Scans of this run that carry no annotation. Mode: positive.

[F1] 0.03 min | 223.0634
[
- ion at 61.0793, 0.04
- ion at 67.9196, 0.04
- ion at 102.8798, 0.04
- ion at 118.1043, 0.04
- ion at 136.8826, 0.03
- ion at 138.8592, 0.04
- ion at 165.0928, 0.03
- ion at 207.0333, 0.07
- ion at 209.0653, 0.04
- ion at 223.0626, 1.00
]

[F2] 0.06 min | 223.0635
[
- ion at 59.9653, 0.03
- ion at 75.9281, 0.03
- ion at 106.1414, 0.04
- ion at 143.1338, 0.03
- ion at 155.0356, 0.03
- ion at 183.9640, 0.03
- ion at 197.0457, 0.03
- ion at 197.2467, 0.03
- ion at 207.0312, 0.09
- ion at 223.0630, 1.00
]

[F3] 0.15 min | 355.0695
[
- ion at 91.0569, 1.00
- ion at 109.0676, 0.11
- ion at 114.0733, 0.07
- ion at 266.9995, 0.06
- ion at 268.9775, 0.23
- ion at 285.0095, 0.56
- ion at 286.9873, 0.46
- ion at 303.0193, 0.41
- ion at 304.9993, 0.11
- ion at 355.0687, 0.82
]

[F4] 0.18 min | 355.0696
[
- ion at 91.0569, 1.00
- ion at 101.8651, 0.05
- ion at 109.0677, 0.08
- ion at 114.0728, 0.09
- ion at 268.9775, 0.32
- ion at 285.0095, 0.58
- ion at 286.9885, 0.39
- ion at 303.0190, 0.46
- ion at 305.0000, 0.11
- ion at 355.0692, 0.70
]

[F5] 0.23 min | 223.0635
[
- ion at 56.9887, 0.03
- ion at 62.9036, 0.03
- ion at 76.0325, 0.04
- ion at 137.9570, 0.04
- ion at 153.1175, 0.04
- ion at 207.0331, 0.11
- ion at 223.0623, 1.00
]

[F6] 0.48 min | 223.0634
[
- ion at 105.1248, 0.03
- ion at 183.9491, 0.03
- ion at 207.0312, 0.09
- ion at 223.0630, 1.00
]

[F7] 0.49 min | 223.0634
[
- ion at 84.0527, 0.04
- ion at 157.9494, 0.04
- ion at 204.0853, 0.04
- ion at 204.8385, 0.03
- ion at 207.0301, 0.09
- ion at 210.0171, 0.03
- ion at 223.0624, 1.00
]

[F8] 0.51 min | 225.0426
[
- ion at 80.1049, 0.24
- ion at 105.0332, 1.00
- ion at 123.9398, 0.27
- ion at 165.0559, 0.31
]

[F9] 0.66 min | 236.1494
[
- ion at 144.1015, 0.01
- ion at 152.0564, 0.01
- ion at 176.1064, 0.01
- ion at 192.1005, 0.01
- ion at 218.0815, 0.01
- ion at 218.1175, 0.01
- ion at 236.1487, 1.00
]

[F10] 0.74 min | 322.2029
[
- ion at 304.1183, 0.01
- ion at 304.1507, 0.01
- ion at 305.1146, 0.01
- ion at 322.2021, 1.00
]

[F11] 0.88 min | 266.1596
[
- ion at 73.0279, 0.01
- ion at 103.0382, 0.02
- ion at 124.0753, 0.01
- ion at 147.0649, 0.01
- ion at 175.0595, 0.01
- ion at 248.0910, 0.01
- ion at 266.1561, 1.00
]

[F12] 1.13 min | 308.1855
[
- ion at 262.1078, 0.01
- ion at 264.1772, 0.01
- ion at 276.1424, 0.01
- ion at 290.1057, 0.01
- ion at 290.1363, 0.01
- ion at 291.0971, 0.01
- ion at 291.1348, 0.01
- ion at 308.1850, 1.00
]

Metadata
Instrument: LTQ Orbitrap Elite
Run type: standard
Method: positive mode DDA LC-MS/MS, LTQ Orbitrap Elite
Data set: Scripps Diel Pier Study 2022 DOM Positive Mode
Accession: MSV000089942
